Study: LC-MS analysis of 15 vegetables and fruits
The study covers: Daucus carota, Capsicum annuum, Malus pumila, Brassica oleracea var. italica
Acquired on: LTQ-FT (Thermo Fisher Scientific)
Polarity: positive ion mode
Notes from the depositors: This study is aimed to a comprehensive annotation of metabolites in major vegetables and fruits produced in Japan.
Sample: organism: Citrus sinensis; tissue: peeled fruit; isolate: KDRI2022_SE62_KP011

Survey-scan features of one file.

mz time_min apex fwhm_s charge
644.589 85.61 6.4e3 42 -
749.421 85.68 9.7e3 38 -
839.164 85.74 2.2e4 85 -
329.288 85.74 1.4e4 213 -
518.264 85.74 1.2e4 37 -
339.289 85.81 2.3e4 33 -
562.952 85.81 1.2e4 46 -
962.244 85.87 2.3e4 179 -
502.290 85.87 1.2e4 33 -
747.089 85.93 3.3e4 215 -
846.065 85.99 1.4e4 111 -
667.610 86.04 8.6e3 48 -
311.222 86.17 1.0e4 79 -
454.292 86.22 8.0e3 21 -
324.123 86.35 1.6e4 18 -
653.529 86.35 9.0e3 48 -
740.522 86.47 3.9e4 319 -
639.553 86.47 1.7e4 43 -
562.949 86.54 1.2e4 23 -
376.289 86.54 1.1e4 97 -
207.158 86.54 5.3e3 33 -
401.290 86.60 4.8e4 23 -
598.380 86.60 4.0e4 23 -
603.334 86.60 2.5e4 28 -
239.212 86.60 9.5e3 161 -
216.123 86.60 8.0e3 37 -
750.994 86.60 7.9e3 41 -
354.321 86.67 1.3e4 45 -
423.274 86.80 3.2e4 45 1
293.211 86.80 2.7e4 29 -
562.072 86.80 9.6e3 25 -
299.239 86.80 9.1e3 125 -
749.426 86.96 8.6e3 52 -
534.362 87.03 1.3e4 50 -
230.102 87.03 6.3e3 33 -
450.265 87.09 8.1e3 29 -
612.646 87.16 2.8e4 148 -
748.642 87.30 2.3e4 87 -
475.298 87.49 1.4e4 90 -
840.567 87.53 5.0e4 21 -
346.283 87.53 9.7e3 44 -
562.951 87.64 1.4e4 41 -
741.528 87.71 1.8e4 207 -
279.232 87.80 4.2e4 25 -
522.284 87.80 3.6e4 48 1
1124.112 87.80 1.4e4 25 -
644.593 87.80 9.5e3 70 -
640.561 87.80 9.2e3 52 -
796.542 87.87 5.8e4 23 1
283.263 87.87 9.7e3 126 -
595.284 88.01 1.2e4 27 -
751.770 88.05 1.4e4 115 -
329.284 88.05 9.1e3 36 -
410.242 88.05 5.3e3 26 -
666.602 88.17 2.1e4 135 1
752.515 88.23 9.1e4 25 1
230.103 88.30 5.7e3 33 -
538.245 88.35 3.4e4 18 1
521.217 88.35 2.1e4 18 -
243.101 88.35 1.4e4 18 -
839.162 88.35 1.3e4 112 -
327.078 88.35 1.0e4 21 -
750.986 88.35 1.0e4 32 -
354.319 88.40 7.5e3 99 -
427.305 88.46 3.5e4 21 -
624.397 88.46 3.4e4 25 -
629.351 88.46 1.8e4 21 -
708.489 88.59 1.1e5 22 1
325.255 88.59 1.2e4 140 -
281.248 88.59 8.6e3 43 -
959.683 88.65 1.7e4 35 -
376.287 88.65 8.7e3 18 -
297.242 88.76 2.2e4 133 -
522.356 88.76 1.6e4 52 -
1127.630 88.76 1.3e4 29 -
512.272 88.82 4.1e4 50 1
207.160 88.82 5.1e3 19 -
741.511 88.88 1.5e4 28 -
664.463 88.94 1.1e5 22 1
839.165 88.94 1.6e4 26 -
426.286 88.94 9.9e3 22 -
271.188 88.94 9.7e3 95 -
219.174 89.13 2.7e4 26 -
749.424 89.22 8.3e3 26 -
620.437 89.30 1.1e5 26 1
300.289 89.39 2.7e4 49 -
468.308 89.56 4.6e4 44 -
643.586 89.56 2.3e4 176 -
615.792 89.56 1.9e4 407 -
847.064 89.56 1.7e4 128 -
535.299 89.64 1.8e4 48 -
670.711 89.64 1.3e4 130 -
576.410 89.72 7.7e4 24 -
496.223 89.72 1.2e4 34 -
496.200 89.72 7.3e3 40 -
808.624 89.80 6.2e4 50 1
574.317 89.80 4.7e4 54 -
843.097 89.80 3.9e4 350 -
1019.130 89.80 1.6e4 34 -
562.073 89.80 1.5e4 266 -
